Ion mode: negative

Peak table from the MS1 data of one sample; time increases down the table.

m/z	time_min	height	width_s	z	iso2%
713.204	13.05	7.2e0	5	-	-
127.877	13.06	1.4e1	6	-	-
161.873	13.07	1.5e1	4	-	-
162.983	13.07	1.3e1	6	-	-
293.184	13.08	1.0e1	7	-	-
208.823	13.08	8.1e0	3	-	-
741.463	13.09	1.2e1	5	-	-
206.972	13.10	1.2e1	3	-	-
112.990	13.10	1.0e1	3	-	-
157.868	13.10	5.1e0	7	-	-
114.937	13.12	1.7e1	10	-	-
197.814	13.12	2.0e1	3	-	-
159.873	13.12	1.3e1	7	-	-
279.159	13.12	4.1e0	3	-	-
137.012	13.13	2.7e1	15	-	-
178.866	13.14	9.1e0	6	-	-
134.897	13.15	3.6e1	25	-	-
405.273	13.15	3.2e1	3	-	-
197.809	13.15	1.9e1	7	-	-
125.932	13.15	1.8e1	2	-	-
742.513	13.15	5.1e0	9	-	-
142.941	13.15	5.1e0	7	-	-
199.814	13.16	1.5e1	3	-	-
745.470	13.16	3.0e0	5	-	-
136.897	13.17	1.8e1	5	-	-
741.448	13.17	5.1e0	4	-	-
339.213	13.17	5.1e0	3	-	-
176.841	13.17	7.4e0	6	-	-
206.979	13.18	1.2e1	5	-	-
120.905	13.18	5.1e0	5	-	-
158.942	13.18	4.1e0	4	-	-
486.297	13.19	2.1e1	4	-	-
113.931	13.19	9.8e0	5	-	-
199.858	13.20	1.6e1	6	-	-
201.848	13.20	5.1e0	5	-	-
162.841	13.21	1.6e1	9	-	-
174.869	13.21	1.5e1	3	-	-
200.858	13.21	1.1e1	12	-	-
172.836	13.22	3.1e1	4	-	-
137.011	13.23	2.9e1	16	-	-
118.927	13.23	7.1e0	3	-	-
183.017	13.23	8.1e0	4	-	-
197.859	13.24	7.7e0	4	-	-
486.287	13.26	2.5e1	4	-	-
234.832	13.27	5.1e0	4	-	-
112.986	13.28	1.3e1	3	-	-
162.984	13.28	1.2e1	3	-	-
167.862	13.28	3.0e0	3	-	-
125.872	13.29	8.5e0	3	-	-
300.876	13.29	8.1e0	6	-	-
683.461	13.29	4.1e0	3	-	-
405.276	13.30	3.7e1	8	-	-
195.815	13.30	1.9e1	5	-	-
325.190	13.30	1.6e1	5	-	-
168.840	13.31	2.0e1	3	-	-
279.158	13.31	3.0e0	4	-	-
172.838	13.32	2.6e1	6	-	-
127.871	13.32	6.4e0	6	-	-
117.929	13.33	3.4e1	16	-	-
742.474	13.33	9.1e0	5	-	-
118.928	13.34	1.7e1	4	-	-
178.869	13.34	8.5e0	3	-	-
129.937	13.34	5.1e0	4	-	-
138.882	13.34	4.1e0	4	-	-
174.832	13.34	9.6e0	4	-	-
195.814	13.35	1.4e1	8	-	-
136.896	13.35	1.4e1	6	-	-
199.855	13.36	2.1e1	3	-	-
161.874	13.36	1.1e1	6	-	-
405.270	13.37	2.4e1	6	-	-
160.843	13.37	1.5e1	11	-	-
187.852	13.37	4.7e0	4	-	-
197.816	13.38	2.1e1	4	-	-
162.986	13.38	8.8e0	6	-	-
125.877	13.39	1.0e1	6	-	-
163.863	13.39	7.3e0	7	-	-
126.933	13.39	6.1e0	3	-	-
183.861	13.39	5.1e0	6	-	-
114.936	13.39	1.6e1	18	-	-
144.929	13.39	1.0e1	8	-	-
486.294	13.40	2.9e1	4	-	-
309.179	13.41	1.1e1	6	-	-
125.931	13.42	1.8e1	13	-	-
127.871	13.42	1.0e1	4	-	-
135.913	13.42	5.1e0	4	-	-
184.875	13.45	4.1e0	4	-	-
118.927	13.45	8.4e0	4	-	-
174.831	13.46	1.2e1	4	-	-
270.873	13.47	9.1e0	5	-	-
126.933	13.47	5.1e0	4	-	-
137.011	13.48	2.8e1	10	-	-
293.186	13.48	1.3e1	7	-	-
263.179	13.48	1.0e1	4	-	-
117.930	13.49	3.1e1	5	-	-
325.193	13.49	1.9e1	13	-	-
112.987	13.49	1.3e1	9	-	-
815.496	13.50	1.3e1	5	-	-
118.899	13.50	6.9e0	4	-	-
157.863	13.50	5.1e0	4	-	-
117.929	13.50	3.5e1	24	-	-
